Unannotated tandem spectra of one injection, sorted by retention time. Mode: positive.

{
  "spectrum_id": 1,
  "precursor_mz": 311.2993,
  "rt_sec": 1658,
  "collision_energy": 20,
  "ions": [[91.0538, 999]]
}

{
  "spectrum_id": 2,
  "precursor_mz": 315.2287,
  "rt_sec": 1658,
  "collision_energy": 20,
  "ions": [[91.0538, 999], [297.2774, 500], [315.2274, 515]]
}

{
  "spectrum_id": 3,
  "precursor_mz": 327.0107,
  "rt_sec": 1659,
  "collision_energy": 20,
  "ions": [[91.0539, 466], [98.9840, 999], [311.2926, 489]]
}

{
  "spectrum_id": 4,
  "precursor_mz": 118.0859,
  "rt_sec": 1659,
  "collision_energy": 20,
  "ions": [[118.0857, 999]]
}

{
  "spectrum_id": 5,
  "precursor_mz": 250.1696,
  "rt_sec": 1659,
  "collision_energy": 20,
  "ions": [[149.0242, 999]]
}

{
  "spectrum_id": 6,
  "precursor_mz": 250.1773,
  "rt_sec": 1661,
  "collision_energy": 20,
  "ions": [[250.1782, 999]]
}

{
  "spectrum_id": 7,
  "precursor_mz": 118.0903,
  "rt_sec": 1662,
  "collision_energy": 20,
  "ions": [[118.0867, 999]]
}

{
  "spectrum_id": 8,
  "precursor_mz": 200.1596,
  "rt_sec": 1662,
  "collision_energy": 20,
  "ions": [[81.0696, 999], [95.0852, 887]]
}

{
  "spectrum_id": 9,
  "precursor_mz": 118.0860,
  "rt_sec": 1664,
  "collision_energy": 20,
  "ions": [[118.0866, 999]]
}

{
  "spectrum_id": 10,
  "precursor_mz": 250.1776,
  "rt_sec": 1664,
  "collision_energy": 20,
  "ions": [[250.1763, 999]]
}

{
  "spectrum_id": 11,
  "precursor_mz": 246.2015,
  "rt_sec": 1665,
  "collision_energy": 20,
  "ions": [[246.2055, 999]]
}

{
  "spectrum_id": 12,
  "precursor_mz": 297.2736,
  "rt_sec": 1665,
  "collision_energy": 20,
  "ions": [[71.0851, 999]]
}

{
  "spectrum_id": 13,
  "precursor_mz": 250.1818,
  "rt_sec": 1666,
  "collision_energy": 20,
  "ions": [[149.0234, 999]]
}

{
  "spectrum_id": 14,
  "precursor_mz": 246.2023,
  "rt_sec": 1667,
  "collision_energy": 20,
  "ions": [[246.2042, 999]]
}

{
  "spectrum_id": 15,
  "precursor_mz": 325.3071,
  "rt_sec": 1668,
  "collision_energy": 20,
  "ions": [[98.9846, 999], [311.2925, 659]]
}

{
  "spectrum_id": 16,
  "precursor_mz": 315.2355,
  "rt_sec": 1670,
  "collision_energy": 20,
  "ions": [[91.0537, 999], [297.2782, 556]]
}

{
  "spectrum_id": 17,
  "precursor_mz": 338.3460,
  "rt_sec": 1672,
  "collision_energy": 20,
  "ions": [[338.3423, 999]]
}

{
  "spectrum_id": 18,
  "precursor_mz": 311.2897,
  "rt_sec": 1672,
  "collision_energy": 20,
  "ions": [[91.0547, 999]]
}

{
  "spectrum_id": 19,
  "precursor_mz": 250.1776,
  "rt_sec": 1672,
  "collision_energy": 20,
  "ions": [[250.1759, 999]]
}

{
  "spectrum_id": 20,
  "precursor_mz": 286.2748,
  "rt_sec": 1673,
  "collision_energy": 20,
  "ions": [[95.0856, 999], [251.1970, 858]]
}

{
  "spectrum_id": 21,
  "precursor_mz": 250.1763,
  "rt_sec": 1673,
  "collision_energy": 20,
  "ions": [[250.1773, 999]]
}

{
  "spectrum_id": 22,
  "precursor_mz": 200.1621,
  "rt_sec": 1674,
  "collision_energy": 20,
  "ions": [[81.0688, 959], [95.0860, 999]]
}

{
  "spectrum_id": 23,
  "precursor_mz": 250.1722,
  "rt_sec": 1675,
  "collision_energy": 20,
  "ions": [[250.1774, 999]]
}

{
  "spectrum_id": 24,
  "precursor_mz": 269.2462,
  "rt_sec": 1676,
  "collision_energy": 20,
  "ions": [[250.9864, 999]]
}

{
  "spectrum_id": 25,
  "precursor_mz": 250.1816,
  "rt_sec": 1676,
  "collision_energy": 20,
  "ions": [[250.1773, 999]]
}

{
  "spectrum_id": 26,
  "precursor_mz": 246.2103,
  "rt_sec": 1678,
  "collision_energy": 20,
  "ions": [[246.2048, 999]]
}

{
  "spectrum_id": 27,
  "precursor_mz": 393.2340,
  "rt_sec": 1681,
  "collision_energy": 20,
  "ions": [[149.0247, 999]]
}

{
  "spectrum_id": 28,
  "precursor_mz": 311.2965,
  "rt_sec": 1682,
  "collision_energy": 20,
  "ions": [[91.0539, 999], [297.2782, 460]]
}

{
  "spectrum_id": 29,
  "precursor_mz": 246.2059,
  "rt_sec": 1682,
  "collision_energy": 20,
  "ions": [[81.0696, 392], [246.2058, 999]]
}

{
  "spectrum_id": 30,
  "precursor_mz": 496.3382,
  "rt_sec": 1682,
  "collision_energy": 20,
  "ions": [[496.3360, 999]]
}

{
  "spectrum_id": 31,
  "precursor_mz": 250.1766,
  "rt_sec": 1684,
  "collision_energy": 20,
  "ions": [[250.1792, 999]]
}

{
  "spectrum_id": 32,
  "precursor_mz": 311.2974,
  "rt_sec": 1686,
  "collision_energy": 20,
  "ions": [[91.0536, 999]]
}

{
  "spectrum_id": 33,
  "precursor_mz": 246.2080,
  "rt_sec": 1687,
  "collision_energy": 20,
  "ions": [[246.2053, 999]]
}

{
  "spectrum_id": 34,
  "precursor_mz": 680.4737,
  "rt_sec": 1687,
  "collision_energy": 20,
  "ions": [[608.3920, 258], [663.4548, 999], [664.4597, 599]]
}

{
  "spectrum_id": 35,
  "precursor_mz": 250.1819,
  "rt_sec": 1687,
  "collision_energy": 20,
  "ions": [[250.1766, 999]]
}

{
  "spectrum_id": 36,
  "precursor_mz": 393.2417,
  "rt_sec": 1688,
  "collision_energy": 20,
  "ions": [[149.0239, 999]]
}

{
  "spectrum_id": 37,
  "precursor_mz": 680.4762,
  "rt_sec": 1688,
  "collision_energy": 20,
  "ions": [[607.3900, 196], [663.4545, 999], [664.4551, 468]]
}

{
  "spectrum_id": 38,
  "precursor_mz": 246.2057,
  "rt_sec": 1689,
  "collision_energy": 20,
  "ions": [[246.2045, 999]]
}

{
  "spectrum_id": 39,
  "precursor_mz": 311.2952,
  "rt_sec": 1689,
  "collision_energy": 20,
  "ions": [[91.0545, 999]]
}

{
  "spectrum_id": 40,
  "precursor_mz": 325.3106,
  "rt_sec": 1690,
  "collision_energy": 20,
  "ions": [[98.9828, 999]]
}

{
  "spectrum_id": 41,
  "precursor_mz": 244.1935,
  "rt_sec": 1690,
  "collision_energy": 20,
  "ions": [[88.0758, 999]]
}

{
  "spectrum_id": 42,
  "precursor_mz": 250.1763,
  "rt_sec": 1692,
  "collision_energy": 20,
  "ions": [[250.1780, 999]]
}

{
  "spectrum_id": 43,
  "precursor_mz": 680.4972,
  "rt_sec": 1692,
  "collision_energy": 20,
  "ions": [[607.3914, 211], [663.4504, 999], [664.4564, 428]]
}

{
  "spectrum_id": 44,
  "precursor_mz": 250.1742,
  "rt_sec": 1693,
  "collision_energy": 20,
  "ions": [[250.1765, 999]]
}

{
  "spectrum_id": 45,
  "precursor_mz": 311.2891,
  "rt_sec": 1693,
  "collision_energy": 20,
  "ions": [[91.0541, 999], [95.0865, 510], [97.0993, 559], [297.2775, 559]]
}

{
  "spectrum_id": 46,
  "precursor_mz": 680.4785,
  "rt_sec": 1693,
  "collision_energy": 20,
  "ions": [[663.4541, 999], [664.4548, 602]]
}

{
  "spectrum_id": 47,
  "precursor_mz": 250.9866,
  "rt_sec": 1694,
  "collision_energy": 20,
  "ions": [[250.1761, 999]]
}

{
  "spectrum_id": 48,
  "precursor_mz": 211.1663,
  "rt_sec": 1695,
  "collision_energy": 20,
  "ions": [[95.0859, 999]]
}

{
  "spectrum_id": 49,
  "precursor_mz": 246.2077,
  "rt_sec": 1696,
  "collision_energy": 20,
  "ions": [[246.2038, 999]]
}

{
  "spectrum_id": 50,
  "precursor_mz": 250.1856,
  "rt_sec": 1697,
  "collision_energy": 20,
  "ions": [[250.1776, 999]]
}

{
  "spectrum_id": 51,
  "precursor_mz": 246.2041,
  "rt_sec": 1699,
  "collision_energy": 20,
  "ions": [[88.0758, 488], [246.2066, 999]]
}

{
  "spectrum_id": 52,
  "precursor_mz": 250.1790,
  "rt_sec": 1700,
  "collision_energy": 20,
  "ions": [[223.9747, 999]]
}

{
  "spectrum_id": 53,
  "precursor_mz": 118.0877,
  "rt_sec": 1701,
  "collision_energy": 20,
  "ions": [[118.0859, 999]]
}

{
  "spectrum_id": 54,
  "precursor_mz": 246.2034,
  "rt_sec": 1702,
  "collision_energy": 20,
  "ions": [[81.0701, 215], [246.2062, 999]]
}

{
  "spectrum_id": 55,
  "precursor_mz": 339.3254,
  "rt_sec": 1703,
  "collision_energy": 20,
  "ions": [[325.3067, 999]]
}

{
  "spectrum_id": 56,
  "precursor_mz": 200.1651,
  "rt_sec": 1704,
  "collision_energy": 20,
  "ions": [[81.0700, 745], [95.0849, 999]]
}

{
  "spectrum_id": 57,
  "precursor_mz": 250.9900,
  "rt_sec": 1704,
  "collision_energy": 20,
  "ions": [[223.9747, 999]]
}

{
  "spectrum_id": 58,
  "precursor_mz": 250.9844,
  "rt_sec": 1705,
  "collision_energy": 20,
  "ions": [[223.9784, 990], [241.9870, 999]]
}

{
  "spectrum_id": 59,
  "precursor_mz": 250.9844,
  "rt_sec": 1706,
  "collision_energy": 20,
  "ions": [[223.9771, 999]]
}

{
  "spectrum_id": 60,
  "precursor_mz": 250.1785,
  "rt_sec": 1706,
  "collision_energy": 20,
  "ions": [[223.9773, 999]]
}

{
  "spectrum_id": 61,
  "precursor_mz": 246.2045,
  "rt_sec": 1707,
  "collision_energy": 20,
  "ions": [[246.2044, 999]]
}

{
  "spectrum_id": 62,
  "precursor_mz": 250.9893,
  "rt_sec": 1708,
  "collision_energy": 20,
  "ions": [[223.9764, 999]]
}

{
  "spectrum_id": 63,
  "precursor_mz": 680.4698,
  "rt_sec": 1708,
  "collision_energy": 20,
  "ions": [[663.4529, 999], [664.4526, 432]]
}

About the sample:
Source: Homo sapiens
MS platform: Bruker Impact II QqTOF
Run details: clinical group: compensated NAFLD-related cirrhosis; material: serum; method: HILIC; SeQuant ZIC-pHILIC Column; Bruker Impact II QqTOF; chromatography: HILIC; SeQuant ZIC-pHILIC Column
Title: Cirrhosis-related metabolomics study
Repository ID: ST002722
